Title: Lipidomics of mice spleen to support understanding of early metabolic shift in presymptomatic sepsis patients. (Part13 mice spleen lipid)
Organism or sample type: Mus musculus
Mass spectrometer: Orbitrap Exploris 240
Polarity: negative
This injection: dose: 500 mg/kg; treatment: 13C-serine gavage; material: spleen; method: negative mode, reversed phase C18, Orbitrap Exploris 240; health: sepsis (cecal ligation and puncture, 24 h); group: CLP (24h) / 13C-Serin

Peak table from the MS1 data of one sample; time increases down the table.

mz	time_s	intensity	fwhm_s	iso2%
822.562	613	1.2e5	12	-
856.606	615	7.3e5	18	18
261.892	615	2.6e5	38	-
784.511	615	1.6e5	13	-
1139.153	617	2.1e5	10	96
953.121	617	2.1e5	11	84
1088.158	617	1.3e5	8	-
263.889	618	1.7e5	40	-
1196.031	618	1.2e5	9	-
1198.029	619	1.7e5	9	73
1090.158	619	1.3e5	9	32
209.834	620	1.7e5	36	-
928.079	623	5.2e5	6	50
926.080	623	4.5e5	6	-
936.110	623	3.6e5	8	86
918.052	623	1.5e5	6	59
916.053	623	1.2e5	6	-
917.186	624	5.5e5	7	68
736.528	624	6.3e5	9	13
988.045	624	3.8e5	5	55
1006.124	624	2.9e5	7	64
986.046	624	2.6e5	5	-
996.083	624	2.5e5	9	100
922.079	624	2.2e5	7	-
774.544	624	1.3e5	18	-
1010.124	624	1.3e5	6	-
977.158	625	2.9e5	7	72
924.076	625	2.6e5	6	-
570.847	625	1.3e5	16	-
818.569	625	1.1e5	9	-
903.152	626	3.8e5	7	64
1141.084	626	2.2e5	10	-
932.106	626	1.8e5	7	-
378.918	626	1.3e5	36	-
789.612	626	1.5e5	13	-
970.199	626	1.2e5	9	92
748.135	627	3.2e5	9	-
1112.101	627	1.6e5	10	-
943.183	627	1.6e5	10	84
889.195	627	1.3e5	9	-
502.859	627	1.2e5	37	-
1086.129	628	5.3e5	7	52
1085.128	628	4.4e5	9	-
1130.111	628	1.9e5	21	-
1112.151	628	1.6e5	5	-
969.183	628	1.6e5	10	-
507.121	628	1.5e5	10	-
1027.455	628	1.2e5	3	-
1163.203	628	1.2e5	4	-
508.876	628	1.2e5	39	-
727.108	628	3.1e5	10	59
1138.143	628	1.9e5	14	-
1069.145	628	1.6e5	12	-
1102.116	628	1.6e5	19	-
1067.220	628	1.5e5	5	-
1156.135	628	1.1e5	4	-
907.208	629	7.9e5	9	65
836.532	629	4.1e5	12	-
762.566	629	3.9e5	12	-
789.144	629	3.5e5	8	42
461.116	629	3.3e5	7	-
1153.130	629	2.5e5	13	-
970.500	629	2.4e5	10	-
1023.201	629	1.9e5	9	-
1070.145	629	1.8e5	10	-
1022.448	629	1.5e5	12	-
1071.215	629	1.5e5	12	-
876.146	629	1.4e5	5	-
1165.201	629	1.2e5	5	-
1012.200	629	1.2e5	7	-
1142.083	629	3.5e5	22	-
1139.235	629	3.3e5	14	-
1069.217	629	3.2e5	12	-
967.193	629	3.0e5	10	-
1138.243	629	2.8e5	13	-
898.503	629	2.5e5	12	-
1050.251	629	2.3e5	11	-
980.457	629	1.7e5	11	-
1059.232	629	1.4e5	12	-
1149.198	629	1.4e5	13	-
1149.124	629	1.3e5	8	-
970.440	629	1.2e5	14	-
1174.152	630	3.8e5	12	-
1033.474	630	2.2e5	8	-
890.197	630	1.5e5	5	-
1162.430	630	1.4e5	12	-
1109.178	630	1.4e5	12	-
1043.175	630	1.3e5	11	-
724.527	630	1.3e5	11	-
1183.128	630	1.2e5	17	-
1062.170	630	1.2e5	8	-
903.516	631	3.7e5	12	-
203.074	631	2.3e5	12	-
1026.108	631	2.2e5	10	-
1131.117	631	1.9e5	14	-
421.226	631	1.4e5	10	-
877.141	631	1.3e5	6	-
1208.166	631	1.3e5	17	-
224.027	631	9.1e5	8	-
241.057	631	8.1e5	10	-
1166.122	631	7.3e5	14	54
965.488	631	5.0e5	12	-
824.497	631	4.2e5	12	46
851.511	631	3.3e5	12	-
1137.247	631	3.3e5	13	-
1145.083	631	2.3e5	20	-
912.467	631	2.2e5	12	-
1027.391	631	2.1e5	10	-
829.533	631	2.1e5	10	-
1079.172	631	2.0e5	10	109
918.487	631	2.0e5	8	-
954.457	631	2.0e5	12	-
1102.212	631	1.9e5	16	-
928.514	631	1.9e5	12	-
1154.131	631	1.9e5	14	-
1070.217	631	1.8e5	14	-
957.464	631	1.7e5	10	-
1068.221	631	1.6e5	12	-
810.526	631	1.5e5	16	-
803.196	631	1.3e5	10	-
1086.250	631	1.3e5	11	-
1185.126	631	1.3e5	8	-
1061.231	631	1.3e5	12	-
1164.197	631	1.2e5	9	-
1157.139	631	1.1e5	6	-
203.087	632	5.8e5	12	-
1032.470	632	3.6e5	12	-
850.500	632	3.3e5	10	-
1145.198	632	3.0e5	13	94
886.479	632	2.8e5	12	-
1094.442	632	2.4e5	14	-
1140.081	632	2.2e5	25	-
1150.126	632	2.1e5	14	-
1178.151	632	2.0e5	10	-
1123.134	632	1.6e5	6	-
953.125	632	1.6e5	12	-
1100.460	632	1.3e5	16	-
767.589	632	1.3e5	10	-
948.508	632	1.3e5	15	-
1053.248	633	8.7e5	12	36
225.025	633	6.0e5	10	-
1026.448	633	2.8e5	14	-
203.082	633	2.3e5	12	-
1182.127	633	1.5e5	12	-
1048.446	633	1.3e5	13	-
964.484	633	8.1e5	13	-
902.513	633	6.6e5	12	-
1164.123	633	5.5e5	14	-
1175.152	633	4.2e5	12	53
864.506	633	3.9e5	12	-
880.520	633	2.6e5	10	43
913.478	633	1.7e5	12	-
201.071	633	1.6e5	9	-
1132.121	633	1.6e5	20	-
1115.221	633	1.4e5	10	-
365.883	633	1.1e5	5	-
743.542	634	5.3e5	17	-
1151.128	634	2.3e5	16	-
299.044	634	2.0e5	8	-
1146.084	634	1.7e5	26	-
892.485	634	1.6e5	12	-
1072.143	634	1.4e5	10	-
951.143	634	1.4e5	6	-
249.978	635	6.6e5	3	-
1113.151	635	3.5e5	8	-
1140.231	635	3.1e5	10	-
911.463	635	2.8e5	10	-
1122.175	635	2.5e5	5	-
1141.156	635	2.4e5	5	-
1112.151	635	2.4e5	6	-
1184.128	635	2.3e5	10	-
1155.133	635	2.2e5	13	-
1158.146	635	1.7e5	12	-
1137.145	635	1.7e5	16	-
1193.156	635	1.7e5	9	-
953.471	635	1.5e5	5	-
954.126	635	1.5e5	9	-
955.462	635	1.5e5	10	-
1160.150	635	1.4e5	9	-
1108.175	635	1.4e5	13	-
231.932	635	2.0e5	5	-
595.101	636	4.4e5	9	-
1143.084	637	2.9e5	23	-
1028.171	637	2.2e5	12	-
1067.220	637	1.4e5	8	-
641.106	637	1.8e5	7	-
978.156	637	1.1e5	8	-
1103.117	638	1.8e5	17	-
597.100	638	1.8e5	8	-
1129.110	639	2.5e5	9	-
861.545	639	1.4e5	8	-
922.513	640	1.3e5	13	-
996.082	640	1.2e5	10	-
840.612	640	3.7e5	12	13
860.541	641	1.8e5	12	-
372.901	641	1.8e5	155	-
878.132	641	1.3e5	8	-
804.105	641	1.1e5	8	-
1128.111	642	1.3e5	7	-
803.105	642	1.3e5	10	-
1011.199	642	1.2e5	11	-
966.195	642	3.8e5	11	62
876.145	642	1.7e5	10	-
877.137	642	1.3e5	13	-
864.612	642	1.2e5	12	-
893.155	643	3.9e5	10	86
965.195	643	3.8e5	11	-
875.144	643	1.7e5	12	-
584.526	644	2.5e5	11	15
1136.064	645	1.4e5	9	-
1138.064	646	1.6e5	10	-
977.152	654	1.5e5	9	73
988.046	655	1.2e5	9	57
866.627	656	1.7e5	14	-
818.591	656	1.7e5	21	-
832.566	657	1.6e5	13	-
765.584	657	6.7e5	14	-
940.484	657	1.7e5	12	-
745.548	657	1.6e5	11	-
878.514	657	1.2e5	11	-
872.497	658	2.8e5	11	-
743.139	658	2.6e5	12	68
891.175	658	1.1e5	10	-
810.527	658	4.3e5	11	13
1131.131	658	1.1e5	11	-
856.606	660	7.3e5	12	13
1132.133	660	1.3e5	11	69
299.002	660	3.2e5	141	-
504.135	660	1.9e5	31	-
271.921	660	1.2e5	25	-
210.950	661	6.9e5	146	-
256.955	661	5.6e5	149	-
953.121	661	2.5e5	12	77
493.242	662	4.3e5	29	-
1071.167	662	4.0e5	10	92
886.519	662	1.2e5	13	-
948.488	662	1.6e5	12	22
818.531	663	3.9e5	11	-
502.138	663	2.9e5	27	-
880.501	663	2.6e5	12	-
1074.166	663	2.5e5	10	24
769.558	663	1.3e5	15	-
252.997	663	1.3e5	45	-
1088.158	663	1.2e5	21	-
263.889	664	1.9e5	148	-
221.842	664	5.5e5	151	-
229.874	664	2.0e5	37	-
512.166	664	1.9e5	19	-
219.845	665	8.1e5	151	-
842.529	665	3.1e5	11	-
819.534	665	2.2e5	11	-
904.502	666	1.9e5	12	-
346.018	666	1.9e5	27	-
308.908	666	1.3e5	148	-
494.245	666	1.2e5	27	-
223.840	666	1.2e5	143	-
1139.154	668	1.8e5	23	99
920.554	668	1.4e5	15	26
1089.160	668	1.2e5	21	-
1027.161	669	7.5e5	19	-
1025.162	669	7.4e5	20	-
1029.159	669	2.9e5	19	19
858.581	669	2.4e5	15	17
780.564	670	1.2e5	13	37
239.949	670	3.8e5	3	-
352.853	670	1.9e5	3	-
205.988	670	1.1e5	3	-
1026.162	671	7.1e5	21	-
1028.160	671	4.4e5	19	-
664.308	672	1.5e5	9	-
1198.030	674	1.4e5	12	-
882.622	678	1.6e5	20	-
868.605	678	1.1e5	11	-
352.853	680	2.0e5	3	-
227.894	680	1.1e5	3	-
776.557	681	7.0e5	29	-
777.563	683	3.4e5	21	-
1012.128	684	1.2e5	10	-
744.139	685	4.8e5	11	-
977.152	686	7.0e5	11	73
745.137	686	3.8e5	11	23
996.077	686	5.1e5	11	97
978.018	686	2.5e5	10	70
976.019	686	1.5e5	10	-
949.157	686	1.5e5	11	76
986.048	687	7.6e5	10	-
743.139	687	6.5e5	11	-
1010.128	687	1.2e5	11	-
752.559	694	3.7e5	13	16
816.612	694	1.6e5	19	17
840.612	695	3.8e5	15	19
352.853	703	1.3e5	3	-
768.516	704	1.2e5	12	-
792.554	707	6.0e5	12	18
836.543	708	1.2e5	11	17
778.574	710	2.4e5	15	19
1028.160	712	2.9e5	20	-
219.892	712	1.4e5	112	-
257.819	713	2.3e5	114	-
207.837	716	5.8e5	115	-
882.622	716	4.5e5	15	19
209.834	716	2.0e5	112	-
255.822	718	2.4e5	150	-
1016.476	718	1.4e5	11	-
492.109	718	2.5e5	33	88
848.511	718	1.2e5	12	-
835.518	718	1.2e5	13	-
948.489	719	2.8e5	13	16
818.531	720	7.4e5	13	-
880.501	720	4.7e5	11	-
886.518	720	2.7e5	12	-
1010.459	720	1.2e5	12	-
1057.223	720	1.2e5	10	-
808.502	722	1.3e5	14	-
261.892	722	2.5e5	150	-
1058.224	723	1.3e5	11	-
803.628	724	7.0e5	14	19
967.193	724	2.6e5	17	-
816.611	724	1.5e5	17	-
1080.191	725	4.4e5	12	-
1083.188	725	1.6e5	12	-
1015.197	726	2.9e5	12	25
966.195	726	2.6e5	16	-
726.544	726	2.1e5	22	-
965.194	726	2.6e5	20	-
1102.088	727	4.7e5	8	47
239.949	727	4.6e5	3	-
1100.089	727	3.5e5	9	-
1110.119	727	2.2e5	7	89
829.643	727	2.0e5	13	-
352.853	727	1.9e5	3	-
303.939	727	1.8e5	90	-
1137.067	727	1.7e5	11	-
241.946	727	1.4e5	3	-
313.968	727	1.4e5	52	-
205.988	727	1.3e5	3	-
204.974	727	1.3e5	145	-
305.936	727	1.2e5	34	-
1092.059	728	1.5e5	10	-
1091.062	728	1.1e5	11	-
1011.200	728	9.7e5	11	85
1079.188	728	5.0e5	12	-
1081.189	728	5.0e5	12	-
1028.190	728	3.8e5	9	79
1127.169	728	2.9e5	11	80
1003.170	728	2.8e5	11	-
1001.171	728	2.2e5	12	-
893.155	728	2.1e5	12	-
702.544	728	1.5e5	16	-
894.155	729	1.9e5	12	43
1138.064	729	1.9e5	12	-
780.554	729	1.8e5	12	-
968.191	729	1.6e5	18	-
1093.060	730	1.3e5	11	46
936.549	730	1.2e5	14	-
808.598	731	2.9e5	13	-
1136.066	732	1.3e5	12	-
807.595	733	8.6e5	14	-
874.578	733	2.0e5	12	18
1025.162	734	6.2e5	13	93
227.894	734	1.2e5	3	-
352.854	734	1.1e5	3	-
352.854	738	1.5e5	3	-
1231.200	739	1.2e5	11	61
239.949	741	9.8e5	3	-
225.897	741	9.8e5	3	-
215.868	741	5.9e5	50	-
205.988	741	5.1e5	3	-
352.853	741	4.5e5	2	-
217.866	741	4.2e5	5	-
229.920	741	3.6e5	59	-
231.932	741	3.4e5	3	-
241.946	741	3.2e5	3	-
227.894	741	3.0e5	3	-
262.858	741	1.3e5	3	-
900.594	751	1.7e5	28	-
726.544	752	5.7e5	12	16
1034.098	752	3.5e5	13	-
1039.093	752	2.4e5	12	-
923.646	753	2.7e5	14	21
1036.095	753	5.4e5	14	74
1025.161	753	4.2e5	11	97
986.620	753	1.2e5	11	-
1035.100	754	3.1e5	13	-
1007.235	754	1.6e5	12	-
1040.090	754	1.4e5	14	-
752.559	755	7.2e5	13	17
1064.188	755	4.5e5	6	69
352.853	755	1.7e5	2	-
1140.154	755	1.6e5	12	88
1096.106	755	1.5e5	11	58
1068.201	755	1.4e5	9	64
1040.229	756	1.9e5	11	-
1008.235	756	1.6e5	11	-
985.617	756	1.4e5	13	-
1105.139	756	1.2e5	10	-
1139.153	757	1.5e5	13	-
834.613	758	2.4e5	28	-
829.643	759	1.7e5	15	-
1053.169	759	1.3e5	12	-
